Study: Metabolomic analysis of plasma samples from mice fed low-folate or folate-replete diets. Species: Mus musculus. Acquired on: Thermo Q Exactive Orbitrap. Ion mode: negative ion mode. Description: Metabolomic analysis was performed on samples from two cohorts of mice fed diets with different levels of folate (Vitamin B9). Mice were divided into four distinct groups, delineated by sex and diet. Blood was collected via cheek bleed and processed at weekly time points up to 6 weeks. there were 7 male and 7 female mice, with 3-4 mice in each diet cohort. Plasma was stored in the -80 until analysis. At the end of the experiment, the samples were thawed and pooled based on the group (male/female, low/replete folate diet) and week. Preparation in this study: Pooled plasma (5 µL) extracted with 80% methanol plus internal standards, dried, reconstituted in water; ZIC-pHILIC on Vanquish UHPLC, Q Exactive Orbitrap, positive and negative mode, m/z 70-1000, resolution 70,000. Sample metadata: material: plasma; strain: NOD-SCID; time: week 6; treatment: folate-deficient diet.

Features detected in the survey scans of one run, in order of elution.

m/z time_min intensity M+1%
208.935 5.66 6.8e4 -
430.092 5.66 6.2e4 -
215.057 5.66 5.6e4 -
283.164 5.68 3.5e5 -
192.002 5.68 2.0e5 -
89.033 5.68 1.5e5 -
826.741 5.68 9.3e4 -
358.881 5.68 9.0e4 -
174.955 5.68 8.8e4 -
146.061 5.68 8.6e4 -
226.969 5.68 8.3e4 -
227.093 5.68 6.0e4 -
299.158 5.68 5.8e4 -
234.922 5.68 5.8e4 -
242.177 5.68 4.9e4 -
203.869 5.68 4.6e4 -
271.975 5.70 4.5e5 27
336.899 5.70 2.9e5 28
136.101 5.70 2.4e5 -
187.033 5.70 2.2e5 -
89.015 5.70 2.2e5 -
168.051 5.70 2.0e5 -
131.085 5.70 1.4e5 -
444.941 5.70 1.0e5 -
311.070 5.70 1.0e5 -
174.041 5.70 9.6e4 -
335.903 5.70 8.7e4 -
219.993 5.70 8.2e4 -
323.157 5.70 7.2e4 -
350.950 5.70 7.0e4 -
386.183 5.70 5.7e4 -
293.144 5.70 4.2e4 -
366.964 5.72 4.5e5 19
89.046 5.72 3.4e5 -
272.973 5.72 3.1e5 -
194.906 5.72 1.6e5 -
292.768 5.72 7.7e4 -
254.063 5.72 5.9e4 -
276.045 5.72 5.7e4 -
291.089 5.72 5.3e4 -
156.945 5.72 5.2e4 -
254.104 5.72 4.4e4 -
99.020 5.72 4.2e4 -
114.936 5.74 4.2e5 -
289.986 5.74 2.4e5 24
116.935 5.74 1.8e5 -
298.990 5.74 1.4e5 -
290.983 5.74 1.3e5 -
365.968 5.74 1.1e5 -
187.108 5.74 8.9e4 -
188.041 5.74 6.8e4 -
130.932 5.74 6.4e4 -
262.990 5.74 6.4e4 -
242.102 5.74 6.2e4 -
154.063 5.74 4.0e4 -
258.921 5.76 3.7e5 -
261.079 5.76 3.5e5 -
71.014 5.76 1.5e5 -
165.093 5.76 1.2e5 -
168.082 5.76 1.2e5 -
258.079 5.76 1.1e5 -
260.083 5.76 9.3e4 -
130.096 5.76 8.9e4 -
211.009 5.76 6.8e4 -
94.983 5.76 6.8e4 -
328.156 5.76 4.9e4 -
90.954 5.76 4.6e4 -
210.013 5.76 4.5e4 -
125.900 5.78 2.0e5 -
114.024 5.78 1.7e5 -
193.072 5.78 1.4e5 -
146.046 5.78 1.3e5 -
223.040 5.78 1.2e5 -
202.061 5.78 9.7e4 -
133.032 5.78 7.9e4 -
252.965 5.78 7.5e4 -
162.961 5.78 6.6e4 -
342.136 5.78 5.5e4 -
235.122 5.78 5.5e4 -
118.041 5.78 4.7e4 -
153.023 5.78 4.7e4 -
826.407 5.80 1.4e5 -
188.050 5.80 1.3e5 -
233.084 5.80 1.1e5 -
301.152 5.80 6.9e4 -
300.113 5.80 5.8e4 -
172.019 5.80 4.5e4 -
200.062 5.82 3.0e5 -
235.083 5.82 2.6e5 -
89.015 5.82 2.4e5 -
89.034 5.82 1.9e5 -
177.958 5.82 1.0e5 -
925.717 5.82 4.9e4 -
187.052 5.84 2.2e5 -
100.986 5.84 1.1e5 -
89.049 5.84 1.1e5 -
187.111 5.84 9.7e4 -
253.218 5.84 5.7e4 -
141.092 5.84 5.3e4 -
303.234 5.84 5.1e4 -
